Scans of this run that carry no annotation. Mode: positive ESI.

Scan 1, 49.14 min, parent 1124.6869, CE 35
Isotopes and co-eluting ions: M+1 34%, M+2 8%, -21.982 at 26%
994.5635 70
995.5914 67
1037.5796 24
1038.6361 35
1065.6592 753
1066.6147 999
1095.6716 30
1096.7646 41
1105.7864 193
1106.6899 229

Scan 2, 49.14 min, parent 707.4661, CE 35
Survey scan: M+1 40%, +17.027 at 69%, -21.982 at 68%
437.2538 54
463.4495 34
521.6052 149
539.2116 44
577.6257 43
595.5086 999
609.4763 33
613.4321 106
675.4485 51
689.4750 34

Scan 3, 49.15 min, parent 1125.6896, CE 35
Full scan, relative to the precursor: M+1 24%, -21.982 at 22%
995.6919 46
996.7102 59
1038.9426 23
1039.7107 39
1065.9563 72
1066.6604 504
1067.6254 999
1097.7363 50
1106.6156 120
1107.6228 259

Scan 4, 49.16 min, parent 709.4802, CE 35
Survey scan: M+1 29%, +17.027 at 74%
262.2313 83
449.1855 98
471.2772 85
500.3474 116
510.2444 178
540.4648 85
596.7012 405
597.4587 999
608.1694 105
691.4185 262

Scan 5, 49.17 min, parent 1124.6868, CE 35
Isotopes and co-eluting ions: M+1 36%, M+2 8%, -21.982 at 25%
994.5803 64
995.6909 66
1037.7010 29
1038.6936 41
1065.7004 941
1066.6261 999
1095.6158 34
1096.6758 41
1105.6967 223
1106.6306 268

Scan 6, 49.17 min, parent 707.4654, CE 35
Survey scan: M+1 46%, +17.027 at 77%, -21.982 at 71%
364.4318 26
521.4510 73
526.4355 24
557.8248 26
577.6447 39
595.5014 999
609.2103 26
613.7200 82
675.0566 43
689.5741 31

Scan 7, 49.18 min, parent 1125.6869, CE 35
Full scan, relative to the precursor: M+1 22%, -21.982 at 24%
995.6448 47
996.5618 52
1038.5867 21
1039.7283 34
1066.5802 748
1067.6145 999
1096.8032 24
1097.7511 36
1106.5922 162
1107.6654 268

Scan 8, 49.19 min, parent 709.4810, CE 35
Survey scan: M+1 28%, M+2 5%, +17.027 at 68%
299.1982 37
327.1188 68
426.1887 40
467.9645 44
510.4775 46
595.3963 60
597.3489 999
598.0313 97
611.6797 82
638.8022 35

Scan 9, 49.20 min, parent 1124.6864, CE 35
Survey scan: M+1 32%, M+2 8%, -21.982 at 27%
994.5923 86
995.6678 76
1037.6643 32
1038.6396 40
1065.7026 984
1066.6565 999
1095.6274 36
1096.7363 38
1105.7146 247
1106.7292 249

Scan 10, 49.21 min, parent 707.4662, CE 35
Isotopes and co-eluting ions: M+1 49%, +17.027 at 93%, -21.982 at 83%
494.3550 25
524.4112 25
559.8970 46
567.3611 26
571.1156 33
577.3232 87
595.3613 999
609.2913 47
613.7225 80
689.4863 59

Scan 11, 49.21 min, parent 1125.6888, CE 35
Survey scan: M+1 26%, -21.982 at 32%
995.6151 63
996.7507 59
1038.7316 22
1039.6150 52
1066.5424 940
1067.6329 999
1096.6093 25
1097.6755 43
1106.6061 198
1107.6562 266

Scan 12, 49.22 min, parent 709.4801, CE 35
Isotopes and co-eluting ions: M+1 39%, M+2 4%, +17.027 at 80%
299.0817 47
425.7841 32
467.4352 72
497.4938 43
499.5082 35
597.4658 999
611.3015 121
638.5213 80
691.4163 117
692.4372 42

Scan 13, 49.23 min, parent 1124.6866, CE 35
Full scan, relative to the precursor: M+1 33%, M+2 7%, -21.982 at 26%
863.5703 21
994.6115 27
995.6495 65
1037.7690 21
1038.6582 44
1065.6603 378
1066.6592 999
1096.6484 51
1105.7278 79
1106.6538 251

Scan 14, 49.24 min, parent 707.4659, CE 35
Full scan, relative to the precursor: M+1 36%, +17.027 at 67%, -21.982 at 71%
351.9898 23
378.3247 25
451.2221 24
499.2703 37
509.3674 34
539.5767 50
594.9715 37
595.6063 999
613.5427 68
689.6913 39

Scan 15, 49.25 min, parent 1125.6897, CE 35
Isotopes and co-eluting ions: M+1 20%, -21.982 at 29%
995.6925 61
996.6482 48
1038.7917 30
1039.7047 31
1065.9358 115
1066.6986 999
1067.6510 721
1096.6118 38
1106.6133 246
1107.6913 198

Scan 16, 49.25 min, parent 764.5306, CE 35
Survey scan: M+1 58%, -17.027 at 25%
335.2671 79
567.5370 155
585.3896 774
622.5390 180
651.6528 440
652.4927 999
729.4901 153
733.5750 122
745.7437 103
746.6603 279

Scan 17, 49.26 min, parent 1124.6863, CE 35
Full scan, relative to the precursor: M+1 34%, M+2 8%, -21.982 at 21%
994.6031 82
995.7281 74
1037.6567 30
1038.6744 49
1065.6833 999
1066.6345 972
1095.6815 42
1096.6111 48
1105.7167 249
1106.6891 253

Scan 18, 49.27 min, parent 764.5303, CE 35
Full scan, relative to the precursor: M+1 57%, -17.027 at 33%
333.0468 100
335.3895 102
567.3801 155
585.4360 999
650.4111 88
651.4654 299
652.3566 626
705.3604 122
729.0679 191
746.7901 164

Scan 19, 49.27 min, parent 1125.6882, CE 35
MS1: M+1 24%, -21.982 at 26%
899.6268 23
995.5913 51
996.5991 52
1039.6433 33
1066.5621 778
1067.6230 999
1096.5652 26
1097.7336 35
1106.5953 158
1107.7610 254

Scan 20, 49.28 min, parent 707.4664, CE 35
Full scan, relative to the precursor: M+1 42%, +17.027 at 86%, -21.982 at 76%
325.2628 41
381.3823 27
450.9562 31
497.2183 23
559.5172 31
577.6310 51
595.5515 999
609.4464 26
613.4646 58
690.5640 50

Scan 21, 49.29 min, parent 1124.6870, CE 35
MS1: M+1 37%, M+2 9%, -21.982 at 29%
863.5114 21
864.4923 22
994.6361 48
995.5940 65
1038.6484 32
1065.6575 534
1066.6514 999
1096.7532 34
1105.6559 111
1106.6564 260

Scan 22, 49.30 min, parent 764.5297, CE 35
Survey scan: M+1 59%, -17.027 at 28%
369.3384 108
567.3945 153
584.8640 138
585.5701 894
622.5507 192
651.3559 540
652.4827 999
729.2907 132
745.6457 173
746.3733 129

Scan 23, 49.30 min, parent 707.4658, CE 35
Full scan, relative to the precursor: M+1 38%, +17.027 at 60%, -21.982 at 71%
227.2117 34
413.2625 31
469.4521 33
499.2518 68
521.3716 41
525.3242 50
595.4044 999
596.0244 44
609.4285 65
613.5356 63

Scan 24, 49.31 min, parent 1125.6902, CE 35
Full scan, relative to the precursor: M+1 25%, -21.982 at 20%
995.9194 34
996.7000 58
1038.6299 25
1039.5914 35
1066.5981 598
1067.6353 999
1096.9275 24
1097.7982 33
1106.6660 139
1107.6964 258

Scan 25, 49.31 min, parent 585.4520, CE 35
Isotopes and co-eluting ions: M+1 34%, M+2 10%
309.2942 87
461.3771 87
475.4013 270
487.3283 103
493.4704 529
501.4808 102
511.4624 344
515.4363 81
529.4854 107
567.3748 999

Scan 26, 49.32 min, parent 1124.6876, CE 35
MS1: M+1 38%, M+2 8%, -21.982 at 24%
864.6058 26
949.7029 16
994.5978 45
995.5917 70
1038.6873 45
1065.6549 477
1066.6194 999
1096.6301 43
1105.6686 101
1106.6138 247

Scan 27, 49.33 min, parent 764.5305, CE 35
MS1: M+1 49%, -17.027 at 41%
307.1476 83
335.2895 71
567.4660 213
585.4020 999
622.3502 139
634.5048 72
651.4638 529
652.3723 600
729.4713 114
745.6176 120

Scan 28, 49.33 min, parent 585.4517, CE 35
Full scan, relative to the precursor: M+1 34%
461.4724 64
473.3391 66
475.5136 221
487.4482 113
493.5579 497
501.3394 88
511.4937 252
515.3740 78
549.4387 98
567.4177 999

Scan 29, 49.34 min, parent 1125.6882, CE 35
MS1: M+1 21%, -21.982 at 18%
995.8140 44
996.7562 60
1039.6545 31
1065.9677 100
1066.7051 667
1067.6549 999
1096.6392 28
1097.6042 42
1106.6786 158
1107.7076 257

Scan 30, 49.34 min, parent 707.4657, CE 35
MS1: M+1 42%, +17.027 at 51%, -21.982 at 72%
415.1701 48
425.1364 69
485.4467 36
519.5293 46
521.4268 50
539.3906 36
594.8925 110
595.5388 999
609.4770 61
613.5110 170

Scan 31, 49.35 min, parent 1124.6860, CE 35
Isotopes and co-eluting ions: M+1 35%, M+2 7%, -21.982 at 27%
994.5579 75
995.6422 89
1037.7095 35
1038.6841 37
1065.6863 999
1066.6582 993
1095.6292 33
1096.6383 42
1105.6516 223
1106.6090 258

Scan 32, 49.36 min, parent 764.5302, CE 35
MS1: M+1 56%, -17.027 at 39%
278.9044 91
335.3541 76
567.3114 209
585.3787 999
620.3096 67
622.3377 97
651.5098 144
652.4127 473
729.0709 98
746.3670 74

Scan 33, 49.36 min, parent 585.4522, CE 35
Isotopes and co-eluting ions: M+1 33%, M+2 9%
355.2693 62
381.3950 66
409.3320 77
461.4543 99
475.4391 255
487.3770 71
493.4952 539
511.3812 294
529.4055 86
567.4590 999

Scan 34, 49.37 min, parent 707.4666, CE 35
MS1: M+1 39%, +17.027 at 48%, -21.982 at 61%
352.8127 47
507.5759 78
515.3367 83
521.6701 59
539.6015 76
589.4075 87
595.5289 999
609.2322 103
640.1158 66
689.3220 75

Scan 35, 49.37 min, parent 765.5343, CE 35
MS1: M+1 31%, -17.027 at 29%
355.0244 88
409.2404 119
568.6183 121
585.2534 146
586.5544 231
636.0169 185
653.3685 999
670.9897 91
747.6380 219
756.0612 95

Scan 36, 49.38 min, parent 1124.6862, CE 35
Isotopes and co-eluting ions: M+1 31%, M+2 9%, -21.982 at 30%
994.5626 77
995.6292 60
1037.6262 36
1038.6372 41
1065.6664 999
1066.6367 909
1095.6721 43
1096.6802 39
1105.6609 216
1106.6384 235

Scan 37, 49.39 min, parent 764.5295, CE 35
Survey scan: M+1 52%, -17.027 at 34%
307.2541 44
567.3735 249
585.4467 999
623.5804 41
651.5355 275
652.5552 263
729.2357 187
732.3215 43
746.3452 42
747.3636 49

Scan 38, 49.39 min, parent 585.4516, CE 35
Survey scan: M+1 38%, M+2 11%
461.4827 75
475.4272 220
487.5141 70
493.4649 605
501.5176 67
511.4576 203
515.4914 61
529.4902 82
549.5013 91
567.3945 999

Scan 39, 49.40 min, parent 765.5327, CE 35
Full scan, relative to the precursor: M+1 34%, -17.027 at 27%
427.2625 122
540.3900 165
568.5761 142
585.9894 447
651.2228 129
652.2306 138
653.4924 999
667.3085 134
683.4177 139
747.4951 235

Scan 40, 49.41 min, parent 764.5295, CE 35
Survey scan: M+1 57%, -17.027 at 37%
335.3051 55
493.6021 51
567.3904 173
585.4644 999
622.4523 77
623.3312 48
634.4925 57
651.4371 181
652.4846 341
729.2387 92

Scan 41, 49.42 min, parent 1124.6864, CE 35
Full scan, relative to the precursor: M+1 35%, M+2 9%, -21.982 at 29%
994.5880 57
995.6628 67
1037.7820 32
1038.6749 35
1065.6586 910
1066.6470 999
1095.7782 28
1096.6860 40
1105.6088 194
1106.6531 245

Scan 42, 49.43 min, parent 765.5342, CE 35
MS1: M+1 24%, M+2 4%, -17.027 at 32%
219.2280 92
569.0632 88
579.4655 101
586.2380 286
626.2782 66
635.2305 92
653.3886 999
667.5674 94
671.5704 57
747.4691 162

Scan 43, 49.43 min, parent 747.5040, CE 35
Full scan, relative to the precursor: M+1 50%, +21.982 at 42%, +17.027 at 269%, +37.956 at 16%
317.3046 156
469.1230 158
561.7853 101
585.5327 999
597.3069 125
627.6507 93
635.3026 400
669.5486 115
711.5676 116
729.3029 602

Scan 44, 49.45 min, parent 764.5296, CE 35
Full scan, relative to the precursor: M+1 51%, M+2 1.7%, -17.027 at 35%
493.3736 59
567.5157 211
584.8657 56
585.4931 999
622.0696 63
634.5580 77
651.5106 108
652.4448 276
728.9180 62
746.5285 83

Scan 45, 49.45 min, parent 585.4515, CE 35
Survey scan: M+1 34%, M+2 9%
461.3235 66
475.4510 243
487.4151 98
493.4561 520
501.2978 90
511.4224 219
515.3210 86
529.4045 71
549.5003 87
567.4721 999

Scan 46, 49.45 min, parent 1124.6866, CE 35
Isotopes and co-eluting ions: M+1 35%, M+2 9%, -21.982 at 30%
994.6664 55
995.6405 65
1037.6797 32
1038.6155 30
1065.7358 999
1066.6157 879
1095.6384 34
1096.6243 33
1105.6981 215
1106.6638 215

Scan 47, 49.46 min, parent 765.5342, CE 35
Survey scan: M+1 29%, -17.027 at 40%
335.0958 256
540.3618 177
585.5845 373
586.5286 460
597.5524 202
653.5020 999
655.5604 313
667.3929 258
724.4716 283
747.3110 674

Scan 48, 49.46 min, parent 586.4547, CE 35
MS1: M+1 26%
475.3875 265
476.3544 184
487.4204 148
493.4055 610
494.5432 416
511.5119 222
512.4105 184
549.4230 104
567.4230 999
568.4731 817

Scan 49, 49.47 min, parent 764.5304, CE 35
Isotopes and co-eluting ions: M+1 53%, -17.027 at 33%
307.2192 51
337.2893 25
475.4180 26
500.6085 27
567.5347 141
585.4435 999
651.5997 82
652.4622 125
729.0628 135
745.7980 34

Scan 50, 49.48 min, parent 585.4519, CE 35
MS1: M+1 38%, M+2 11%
307.2811 78
461.4036 76
473.3913 74
475.3369 235
493.3715 610
501.3837 107
511.4973 271
529.4111 107
549.3972 75
567.3792 999

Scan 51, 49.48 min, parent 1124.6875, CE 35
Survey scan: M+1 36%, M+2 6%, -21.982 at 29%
994.5381 66
995.5754 63
1037.6702 38
1038.7371 34
1065.6343 999
1066.6455 946
1095.6680 32
1096.7195 30
1105.6278 234
1106.6497 228

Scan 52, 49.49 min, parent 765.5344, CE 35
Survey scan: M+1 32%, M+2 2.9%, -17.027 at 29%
487.9589 110
586.4665 562
594.4594 203
635.6644 167
652.5198 168
653.4757 999
655.3091 192
667.3212 152
747.5032 285
749.2106 116

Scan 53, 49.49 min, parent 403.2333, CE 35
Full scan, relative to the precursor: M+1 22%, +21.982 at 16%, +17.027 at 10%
212.8828 42
222.1319 52
252.2659 51
268.7109 87
279.1702 52
328.9035 999
335.3745 102
361.0867 109
371.4403 70
385.3009 116

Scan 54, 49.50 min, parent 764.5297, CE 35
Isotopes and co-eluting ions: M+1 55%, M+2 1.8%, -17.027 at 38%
307.1318 42
335.4108 97
493.4713 71
567.3583 106
581.5430 38
585.5097 999
651.4496 92
652.4210 200
729.3375 131
746.6958 87

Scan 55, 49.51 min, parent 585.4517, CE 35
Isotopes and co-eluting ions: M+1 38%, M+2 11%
395.3018 73
461.2722 94
475.4719 162
487.5336 84
489.4527 98
493.4016 622
501.4081 124
511.4405 242
549.4603 87
567.4109 999

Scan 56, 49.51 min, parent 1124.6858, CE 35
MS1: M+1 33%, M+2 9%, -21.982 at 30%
994.5814 62
995.5862 54
1037.6763 22
1038.5840 37
1065.6406 682
1066.6144 999
1095.7583 26
1096.7957 36
1105.7035 166
1106.6476 260

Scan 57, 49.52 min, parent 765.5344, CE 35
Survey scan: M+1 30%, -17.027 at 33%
389.3561 133
553.5529 176
586.5739 143
596.2491 132
617.9084 157
653.4964 999
655.1954 159
667.5082 158
730.0471 160
747.6281 244

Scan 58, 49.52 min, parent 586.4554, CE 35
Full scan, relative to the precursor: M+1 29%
475.3667 215
476.3962 204
487.2709 137
488.2592 122
493.3734 592
494.4134 488
511.4252 242
512.4583 167
567.4112 999
568.4089 823

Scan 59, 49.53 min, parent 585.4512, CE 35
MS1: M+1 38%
381.3622 66
447.4885 65
461.4004 104
475.3180 238
487.4310 89
493.3895 489
501.3928 91
511.4803 257
549.4606 87
567.4316 999

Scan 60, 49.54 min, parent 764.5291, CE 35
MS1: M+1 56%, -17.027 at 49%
275.2982 55
335.2351 89
493.4548 80
557.5152 46
567.3605 223
585.4360 999
651.5832 106
652.6490 330
729.2120 161
746.6160 44

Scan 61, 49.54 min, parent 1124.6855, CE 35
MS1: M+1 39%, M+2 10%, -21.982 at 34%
994.6672 72
995.6017 65
1037.7266 31
1038.6348 35
1065.6434 936
1066.6360 999
1095.6914 37
1096.7184 39
1105.6729 193
1106.6260 266

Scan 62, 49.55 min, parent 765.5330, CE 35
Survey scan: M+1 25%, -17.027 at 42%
540.4660 139
586.3066 278
635.3157 104
653.4935 999
655.3810 59
667.5832 87
674.6226 80
730.2375 60
747.1567 127
747.9842 72

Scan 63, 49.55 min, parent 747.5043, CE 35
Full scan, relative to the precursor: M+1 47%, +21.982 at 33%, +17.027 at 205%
497.4836 62
511.3383 61
585.4457 999
597.6153 62
635.3325 249
655.6592 78
711.4200 180
728.4590 62
729.3387 693
730.3945 66

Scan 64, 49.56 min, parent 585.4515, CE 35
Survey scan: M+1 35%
355.3864 68
395.3162 72
475.4003 188
487.3729 77
493.3806 526
501.4013 85
511.4666 243
515.3367 78
529.4926 74
567.4951 999

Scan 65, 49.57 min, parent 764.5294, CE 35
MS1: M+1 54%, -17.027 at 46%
307.3816 36
461.3578 32
465.3808 30
567.4420 130
585.4465 999
634.4486 52
651.4479 60
652.4236 250
729.3285 168
746.2468 37

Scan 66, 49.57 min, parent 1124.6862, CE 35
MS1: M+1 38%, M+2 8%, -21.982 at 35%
864.5701 27
994.7246 57
995.6570 69
1038.6250 42
1065.6816 746
1066.6418 999
1095.6421 23
1096.7247 49
1105.6985 163
1106.6649 251

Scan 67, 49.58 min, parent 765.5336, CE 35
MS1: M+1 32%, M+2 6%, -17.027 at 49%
335.2471 152
373.3721 60
513.1402 69
539.6165 61
586.3143 312
597.5638 70
613.0055 85
635.3303 75
653.4267 999
747.5527 221

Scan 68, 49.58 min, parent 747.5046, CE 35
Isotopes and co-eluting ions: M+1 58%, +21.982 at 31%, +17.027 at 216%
585.4677 999
595.4718 77
612.2449 67
635.3815 240
649.2519 101
658.5777 79
711.3797 97
729.4488 494
730.3715 105
739.0512 58

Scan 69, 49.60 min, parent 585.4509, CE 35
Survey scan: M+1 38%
447.3535 71
461.4138 73
475.3903 205
487.3304 95
493.4738 543
501.3897 80
511.5575 241
515.3994 95
549.6094 88
567.4316 999

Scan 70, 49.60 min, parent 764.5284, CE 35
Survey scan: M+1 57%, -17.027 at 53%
335.2780 45
461.2766 44
475.4152 40
493.4172 62
567.3348 102
585.3555 999
651.8552 219
652.4693 134
729.3397 102
746.6975 75

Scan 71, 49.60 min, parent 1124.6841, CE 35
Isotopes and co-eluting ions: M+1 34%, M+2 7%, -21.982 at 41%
863.6002 20
864.6084 18
994.5774 45
995.5857 68
1038.5878 31
1065.6481 616
1066.6145 999
1096.6945 34
1105.6450 153
1106.7057 261

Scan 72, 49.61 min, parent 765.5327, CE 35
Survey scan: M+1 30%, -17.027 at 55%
407.4465 78
586.5148 201
635.5256 99
636.4099 60
653.4252 999
655.3417 67
667.4106 93
730.2137 58
743.4404 74
747.3486 169

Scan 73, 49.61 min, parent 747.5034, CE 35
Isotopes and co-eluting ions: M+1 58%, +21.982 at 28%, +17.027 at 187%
335.2635 95
469.2173 113
475.3564 91
585.4893 999
621.5292 87
635.3613 175
693.3935 288
711.2651 164
729.3030 534
730.3413 96

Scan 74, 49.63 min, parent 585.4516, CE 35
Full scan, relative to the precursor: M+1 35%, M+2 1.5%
309.3257 69
461.3931 74
475.3918 207
487.4491 108
493.4728 440
501.4431 74
511.3939 218
529.3795 68
549.6027 71
567.5392 999

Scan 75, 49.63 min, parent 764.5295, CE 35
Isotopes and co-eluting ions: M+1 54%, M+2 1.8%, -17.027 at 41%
307.2668 35
335.2452 76
352.9600 25
567.4775 214
585.3970 999
651.6307 158
652.5207 131
729.1701 138
745.6079 25
746.7698 24

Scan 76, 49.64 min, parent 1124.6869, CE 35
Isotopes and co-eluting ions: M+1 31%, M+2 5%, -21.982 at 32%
994.5688 71
995.6987 75
1037.5499 28
1038.6438 42
1065.6211 890
1066.6561 999
1095.6077 27
1096.6913 37
1105.6743 209
1106.6105 221

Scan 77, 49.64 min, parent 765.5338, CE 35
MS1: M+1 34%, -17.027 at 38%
540.5577 136
585.4398 210
586.4796 584
635.4683 130
653.5593 999
655.2176 196
667.4586 383
680.4487 150
707.8289 137
747.6062 325

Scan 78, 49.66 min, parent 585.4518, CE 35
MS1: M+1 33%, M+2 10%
461.3858 88
475.3928 212
487.3582 82
493.3671 635
501.4784 87
511.5098 296
515.3897 79
529.5263 75
549.5447 91
567.3959 999

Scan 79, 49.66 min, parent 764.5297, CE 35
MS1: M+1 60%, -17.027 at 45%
307.2940 55
335.2337 66
475.2975 56
567.5543 94
584.7365 66
585.3719 999
651.4044 94
652.5638 237
729.2910 225
747.0820 48

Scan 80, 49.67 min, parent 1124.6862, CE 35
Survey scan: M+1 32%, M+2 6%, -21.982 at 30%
994.6248 62
995.6938 73
1037.6453 36
1038.6448 37
1065.6963 999
1066.6218 898
1095.6152 29
1096.7206 37
1105.6891 218
1106.6803 231

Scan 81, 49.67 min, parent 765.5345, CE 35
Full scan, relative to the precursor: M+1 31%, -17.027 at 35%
373.3423 116
527.0498 77
635.8518 150
653.4434 999
655.4297 89
667.6144 115
679.5174 75
719.5139 81
722.5729 67
747.5417 326

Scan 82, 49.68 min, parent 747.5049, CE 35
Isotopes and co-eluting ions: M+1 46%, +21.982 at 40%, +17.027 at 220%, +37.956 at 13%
467.3015 96
469.5472 103
583.4279 127
585.4112 999
635.3340 216
693.3755 170
715.9445 93
720.7960 145
729.2440 653
730.2929 199

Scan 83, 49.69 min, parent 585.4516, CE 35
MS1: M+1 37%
473.5006 86
475.4205 232
487.4065 77
489.3688 91
493.4717 524
501.5805 92
511.4150 253
515.3841 103
529.4641 73
567.3838 999

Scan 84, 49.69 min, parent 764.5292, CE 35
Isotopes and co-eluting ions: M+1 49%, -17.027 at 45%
309.2477 39
333.3549 38
335.3063 128
567.4283 157
584.9427 122
585.5541 999
634.4805 38
651.4171 84
652.4539 274
729.3211 167

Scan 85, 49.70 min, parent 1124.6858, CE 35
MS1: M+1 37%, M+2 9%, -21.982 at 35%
994.5743 89
995.6283 75
1037.6462 35
1038.6403 38
1065.6704 999
1066.6521 981
1095.6556 42
1096.7646 44
1105.6589 215
1106.6525 251

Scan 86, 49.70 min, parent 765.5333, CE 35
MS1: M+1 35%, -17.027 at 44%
374.2196 160
512.1477 139
540.3259 201
586.3228 212
635.7198 268
653.6245 999
655.3052 147
667.3128 128
729.9805 156
747.4232 255

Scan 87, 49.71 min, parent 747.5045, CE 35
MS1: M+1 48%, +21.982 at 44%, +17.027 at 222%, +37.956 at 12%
317.1585 89
469.2516 129
567.3962 83
585.5326 999
635.3827 138
675.5754 88
693.4315 131
711.5054 143
729.5562 410
730.4042 106

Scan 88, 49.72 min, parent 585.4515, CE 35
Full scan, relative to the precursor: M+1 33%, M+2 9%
337.3710 63
461.3112 82
475.4741 237
487.4467 67
493.4557 597
501.3414 89
511.4322 252
529.4202 66
549.5224 68
567.4433 999

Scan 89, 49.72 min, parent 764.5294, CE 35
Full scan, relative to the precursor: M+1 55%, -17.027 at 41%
335.3850 50
475.5434 54
501.4217 26
567.3663 178
585.3503 999
651.3508 131
652.3959 205
729.3835 162
746.0268 44
747.3178 47

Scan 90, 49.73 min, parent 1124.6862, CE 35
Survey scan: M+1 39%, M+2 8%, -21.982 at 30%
994.5857 71
995.6536 72
1037.6106 32
1038.6251 42
1065.6910 883
1066.6521 999
1095.6986 26
1096.7549 29
1105.6871 190
1106.6649 245

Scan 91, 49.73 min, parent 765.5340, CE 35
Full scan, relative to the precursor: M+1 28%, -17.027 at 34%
583.4011 76
585.1729 81
586.5625 373
625.5046 101
635.9620 121
653.4738 999
655.4782 130
667.5485 143
723.6302 73
747.5059 494

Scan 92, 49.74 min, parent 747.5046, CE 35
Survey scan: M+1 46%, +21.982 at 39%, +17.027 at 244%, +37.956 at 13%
319.0804 57
532.8939 57
585.4681 999
597.5818 92
635.3723 114
675.5386 141
711.5266 61
729.2471 403
730.0881 129
731.3997 63

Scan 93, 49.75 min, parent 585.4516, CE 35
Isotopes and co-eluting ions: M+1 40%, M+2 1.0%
461.3579 79
473.4722 73
475.4448 245
487.3658 106
493.4121 562
501.5193 94
511.5051 243
515.4343 64
529.4171 82
567.4492 999

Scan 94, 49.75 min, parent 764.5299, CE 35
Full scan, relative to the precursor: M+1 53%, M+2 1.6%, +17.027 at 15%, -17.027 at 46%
335.3692 57
493.3693 39
515.4210 44
567.4540 154
585.3583 999
651.4468 99
652.3696 216
711.3190 41
729.0656 222
745.7736 44

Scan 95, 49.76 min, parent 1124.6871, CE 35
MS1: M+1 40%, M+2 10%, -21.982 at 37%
994.5420 66
995.5804 67
1037.6710 35
1038.6816 42
1065.6584 912
1066.6438 999
1095.6388 32
1096.7576 37
1105.6348 203
1106.6257 270

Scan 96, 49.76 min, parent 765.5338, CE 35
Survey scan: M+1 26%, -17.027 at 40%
512.6187 154
519.3268 149
568.5356 168
585.2217 243
586.2902 507
653.5587 999
655.3904 246
729.4337 190
746.8710 207
747.5906 249

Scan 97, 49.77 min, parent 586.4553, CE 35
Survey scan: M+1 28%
461.3864 93
473.3917 103
475.4413 223
476.3845 183
493.3699 641
494.4243 452
511.4156 261
512.4412 151
567.4461 999
568.4673 844

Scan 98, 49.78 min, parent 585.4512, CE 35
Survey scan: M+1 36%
337.3845 85
461.4064 83
475.4301 285
487.4471 79
493.3876 583
501.3243 86
511.4908 246
529.3378 84
549.4188 93
567.4272 999

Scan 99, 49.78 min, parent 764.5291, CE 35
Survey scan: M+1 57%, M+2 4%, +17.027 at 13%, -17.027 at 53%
333.1382 55
473.3344 40
511.3069 48
567.4747 301
585.4078 999
651.5950 162
652.5190 394
729.3007 160
745.6370 55
746.5179 122

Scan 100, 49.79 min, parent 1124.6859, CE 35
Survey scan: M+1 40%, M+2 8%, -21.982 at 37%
994.5132 45
995.5560 64
1037.7439 20
1038.6573 41
1065.5796 546
1066.6165 999
1095.6019 25
1096.7155 36
1105.6405 117
1106.6304 275

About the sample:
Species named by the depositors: Brassica oleracea var. capitata
MS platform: LTQ-FT (Thermo Fisher Scientific)
Sample: tissue: leaf; organism: Brassica oleracea var. capitata; cultivar: Kinkei201gou
Data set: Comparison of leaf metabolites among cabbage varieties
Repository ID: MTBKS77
